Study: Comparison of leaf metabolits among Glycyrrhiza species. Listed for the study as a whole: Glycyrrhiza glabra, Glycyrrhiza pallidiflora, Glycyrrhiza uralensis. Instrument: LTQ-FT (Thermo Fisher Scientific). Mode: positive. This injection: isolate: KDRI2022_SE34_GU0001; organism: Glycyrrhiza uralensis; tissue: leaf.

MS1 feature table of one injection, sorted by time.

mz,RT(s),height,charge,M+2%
376.028,2342,3.9e4,1,97
871.396,2342,3.4e4,-,-
540.613,2342,3.2e4,3,-
866.441,2342,2.7e4,1,-
397.201,2342,2.3e4,-,-
450.250,2342,2.2e4,1,-
611.288,2342,2.1e4,-,-
814.361,2342,1.5e4,-,-
469.354,2344,3.0e4,1,-
831.404,2344,2.0e4,-,-
724.413,2344,1.8e4,1,-
729.369,2344,1.8e4,-,-
308.001,2345,6.1e4,1,76
810.372,2345,3.3e4,2,-
311.995,2345,2.1e4,-,-
842.493,2345,1.9e4,1,-
625.277,2345,1.5e4,-,-
380.033,2346,8.9e4,-,-
756.404,2346,4.8e4,-,-
761.359,2348,4.9e4,1,-
387.108,2348,4.2e4,-,-
810.401,2348,3.1e4,-,-
464.265,2348,1.7e4,-,-
585.289,2349,7.7e4,1,-
609.256,2349,3.6e4,-,-
706.367,2349,2.6e4,-,-
609.271,2349,2.0e4,-,-
535.182,2350,8.1e4,1,-
580.334,2350,7.8e4,1,-
309.999,2350,3.7e4,-,-
711.321,2350,2.8e4,1,-
645.293,2350,2.1e4,-,-
563.307,2350,1.6e4,-,-
856.508,2350,1.5e4,-,-
557.164,2352,6.4e4,1,-
586.323,2355,2.1e4,-,-
591.279,2355,1.6e4,-,-
415.212,2356,2.9e4,-,-
380.034,2357,9.0e4,1,-
308.003,2357,6.3e4,-,-
829.423,2357,3.7e4,1,-
432.239,2357,3.4e4,-,-
824.467,2359,4.8e4,1,-
872.503,2359,2.0e4,1,-
271.097,2360,2.3e4,-,-
708.381,2367,6.5e4,1,-
713.337,2367,6.2e4,1,-
236.184,2367,2.8e4,-,-
609.328,2367,2.6e4,1,-
610.259,2367,2.1e4,-,-
673.345,2367,1.9e4,-,-
811.375,2367,1.5e4,-,-
662.345,2367,1.5e4,-,-
1059.541,2368,5.0e4,1,-
627.339,2368,3.8e4,1,-
619.203,2370,1.7e4,-,-
941.475,2371,4.7e4,-,-
936.519,2372,4.4e4,1,-
401.124,2372,3.9e4,-,-
450.265,2372,3.2e4,-,-
379.039,2372,3.0e4,-,-
495.227,2372,2.4e4,-,-
373.128,2374,5.6e4,-,-
271.060,2374,2.5e4,-,-
699.358,2374,1.6e4,-,-
399.217,2375,8.7e4,1,-
665.301,2375,2.7e4,-,-
1009.523,2375,2.2e4,2,-
819.364,2375,1.9e4,-,-
724.376,2375,1.7e4,-,-
381.196,2377,9.0e4,1,-
761.407,2377,7.3e4,1,-
797.429,2377,6.5e4,1,-
814.409,2377,4.9e4,1,52
357.170,2377,4.8e4,1,-
814.438,2377,4.2e4,1,-
646.272,2377,3.3e4,1,-
1007.494,2377,2.8e4,1,-
535.342,2377,2.5e4,-,-
651.227,2377,2.3e4,-,-
779.418,2377,2.1e4,-,-
772.408,2377,2.0e4,-,-
797.385,2377,1.7e4,-,-
399.206,2377,1.6e4,-,-
532.259,2377,1.5e4,-,-
951.462,2378,4.3e4,1,-
325.144,2378,3.8e4,-,-
617.296,2378,3.2e4,-,-
756.349,2378,1.6e4,-,-
357.171,2379,4.5e4,1,-
373.129,2381,7.3e4,-,-
395.210,2381,1.6e4,-,-
901.482,2382,1.9e4,-,-
236.184,2384,2.9e4,-,-
942.478,2384,2.0e4,-,-
374.132,2385,2.0e4,-,-
323.128,2386,5.5e4,1,-
377.042,2386,3.9e4,1,83
1045.561,2386,3.8e4,1,-
810.401,2386,2.8e4,-,-
783.303,2386,2.2e4,-,-
291.102,2386,2.0e4,-,-
383.139,2386,1.9e4,-,-
1009.436,2386,1.6e4,-,-
540.947,2386,1.6e4,3,-
323.128,2388,4.1e4,1,-
957.447,2389,6.1e4,1,12
380.033,2391,8.0e4,-,-
979.490,2391,7.3e4,1,19
308.001,2391,6.2e4,-,-
387.107,2391,4.2e4,-,-
357.170,2391,3.9e4,-,-
395.186,2391,2.7e4,-,-
371.113,2391,2.5e4,-,-
567.278,2391,1.7e4,-,-
811.447,2391,1.5e4,-,-
236.184,2393,2.9e4,-,-
520.343,2393,1.5e4,-,-
562.302,2394,2.1e4,-,-
388.111,2395,1.6e4,-,-
315.161,2397,8.3e4,-,-
909.442,2397,6.4e4,1,-
487.220,2397,1.5e4,-,-
957.407,2398,2.4e4,-,-
415.212,2398,1.9e4,-,-
675.236,2399,2.7e4,1,-
315.152,2399,2.6e4,-,-
952.453,2399,2.5e4,1,-
811.406,2399,2.2e4,-,-
432.239,2399,2.1e4,-,-
301.064,2399,2.0e4,-,-
259.097,2399,1.7e4,-,-
397.201,2399,1.7e4,-,-
806.456,2399,1.6e4,-,-
648.285,2401,2.6e4,-,-
271.188,2401,2.2e4,-,-
678.371,2402,2.0e4,-,-
952.491,2402,1.9e4,-,-
1119.729,2402,1.5e4,-,-
317.059,2404,2.6e4,-,-
917.476,2404,2.4e4,-,-
683.327,2404,2.3e4,1,-
959.474,2404,1.9e4,-,-
823.413,2404,1.7e4,-,-
989.498,2404,1.6e4,-,-
653.312,2405,7.1e4,1,-
309.998,2405,4.5e4,-,-
965.511,2405,3.7e4,1,-
943.469,2405,3.2e4,1,-
339.159,2405,2.2e4,-,-
373.128,2407,5.1e4,1,-
381.206,2407,2.8e4,-,-
504.281,2409,4.5e4,-,-
509.236,2409,3.3e4,-,-
316.285,2409,2.9e4,-,-
697.342,2409,2.5e4,-,-
505.208,2409,2.0e4,-,-
692.387,2410,2.5e4,-,-
675.360,2410,1.6e4,1,-
297.149,2412,3.0e4,-,-
534.358,2412,1.5e4,-,-
681.347,2413,9.2e4,1,-
935.465,2413,4.1e4,1,-
641.354,2413,2.2e4,-,-
376.035,2413,2.1e4,1,-
676.392,2414,6.4e4,1,-
623.343,2414,5.4e4,1,-
548.344,2416,7.4e4,1,-
957.508,2416,3.1e4,1,-
380.033,2417,6.6e4,1,-
387.108,2417,6.4e4,1,-
401.123,2417,3.2e4,-,-
236.184,2417,2.8e4,-,-
417.119,2417,1.7e4,-,-
301.071,2420,7.2e4,1,-
609.272,2420,1.7e4,-,-
555.223,2420,1.7e4,-,-
577.205,2420,1.6e4,-,-
495.218,2421,1.7e4,-,-
973.400,2421,1.5e4,1,-
401.112,2423,2.1e4,1,-
311.995,2423,2.1e4,-,-
968.446,2423,2.0e4,1,-
1015.550,2423,1.6e4,-,-
380.033,2424,8.6e4,-,-
309.998,2424,4.9e4,-,-
379.039,2424,3.3e4,-,-
378.025,2424,3.1e4,-,-
810.372,2424,2.8e4,-,-
856.508,2424,2.7e4,1,-
235.177,2425,5.2e4,-,-
1052.603,2425,2.1e4,1,-
713.373,2425,1.6e4,-,-
1057.559,2427,2.2e4,1,43
913.482,2427,1.5e4,-,-
847.411,2428,3.3e4,1,-
825.382,2428,2.9e4,1,-
540.613,2428,2.8e4,3,-
339.159,2428,1.9e4,-,-
825.411,2429,2.1e4,1,89
